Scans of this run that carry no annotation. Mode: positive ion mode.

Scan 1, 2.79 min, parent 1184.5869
strong (>30%): 531.2715 1184.5950
medium (5-30%): 637.3039 548.3006
weak (<5%): 397.2004 654.3281 411.1796 119.0862

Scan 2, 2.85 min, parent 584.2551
strong (>30%): 584.2610 299.1400
medium (5-30%): 286.1314 219.1713 371.2255 220.1767
weak (<5%): 567.4567 549.4475 511.2342 389.0647 525.2540 569.2374 271.1032 195.0387 196.0392 297.1192 372.0547 569.2472 227.1174 269.1020 543.2086 525.2332 133.0859 89.0612 567.2337 567.4186

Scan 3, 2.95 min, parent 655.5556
strong (>30%): 638.3049 582.2449
medium (5-30%): 655.5574 526.1828 581.2400
weak (<5%): 525.1780

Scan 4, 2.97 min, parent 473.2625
strong (>30%): 473.2645
medium (5-30%): 59.0634 195.0372 279.0895
weak (<5%): 413.2181 237.0847 116.9646 116.9794 286.9562 438.2673 308.9569 471.7302 195.0638 413.0441

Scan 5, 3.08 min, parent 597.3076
strong (>30%): 597.3063
medium (5-30%): 59.0625 562.4839 561.4952 281.2475
weak (<5%): 537.2806 579.4925 195.0337 562.5028 476.9151 455.1285 299.2677 455.1546 544.4653 579.5209 195.0446 403.2059 279.2285 269.1319 147.1062 579.4377 555.2156 403.3520

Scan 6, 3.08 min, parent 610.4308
strong (>30%): 610.4296 417.3719 151.0753
medium (5-30%): 557.3801 482.3816 441.3746
weak (<5%): 593.3876 355.0685 575.4745 175.0737 433.3511 279.2368 557.4598 194.0638 593.4655

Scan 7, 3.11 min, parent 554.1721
strong (>30%): 371.1018 355.0696
medium (5-30%): 223.0643 554.1804 281.0508 420.1898 266.9989 537.1403
weak (<5%): 297.0802 299.0624 419.1823 519.1401 268.9774 207.0351 341.0107 225.0425 285.0138 73.0475 297.0940 503.0938 373.0822

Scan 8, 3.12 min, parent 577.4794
strong (>30%): 532.2759
medium (5-30%): 119.0855 577.4793 120.0896 398.2036 559.4692 263.1282 264.1309
weak (<5%): 133.0656 531.2695 397.2030 412.1808

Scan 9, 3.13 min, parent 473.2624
strong (>30%): 473.2627
medium (5-30%): 59.0625 195.0340 279.0889

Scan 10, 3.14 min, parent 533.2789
strong (>30%): 533.2792 119.0857
medium (5-30%): 120.0885 399.1989
weak (<5%): 264.1303 412.1822 133.0668 134.0709 398.1872 307.1100 263.1205 398.2083 308.1236 69.0362 136.0808 121.0964

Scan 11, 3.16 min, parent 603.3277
strong (>30%): 603.3303
medium (5-30%): 435.1699 545.2739 229.0036 323.2786
weak (<5%): 543.3757 483.2154 543.3378 59.0690 379.0981

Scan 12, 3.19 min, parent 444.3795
strong (>30%): 444.3770 59.0627
medium (5-30%): 409.3744 427.2974 399.2465 381.3733 342.2328 427.2627
weak (<5%): 175.9092 324.2304 427.3065 427.3955 278.0323 133.0861 333.2299 315.1716 311.2926

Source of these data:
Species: Homo sapiens
This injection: time: 3 months; material: serum; treatment: aromatase inhibitor therapy; method: positive mode; clinical group: no significant arthralgia, stayed on therapy
Dataset: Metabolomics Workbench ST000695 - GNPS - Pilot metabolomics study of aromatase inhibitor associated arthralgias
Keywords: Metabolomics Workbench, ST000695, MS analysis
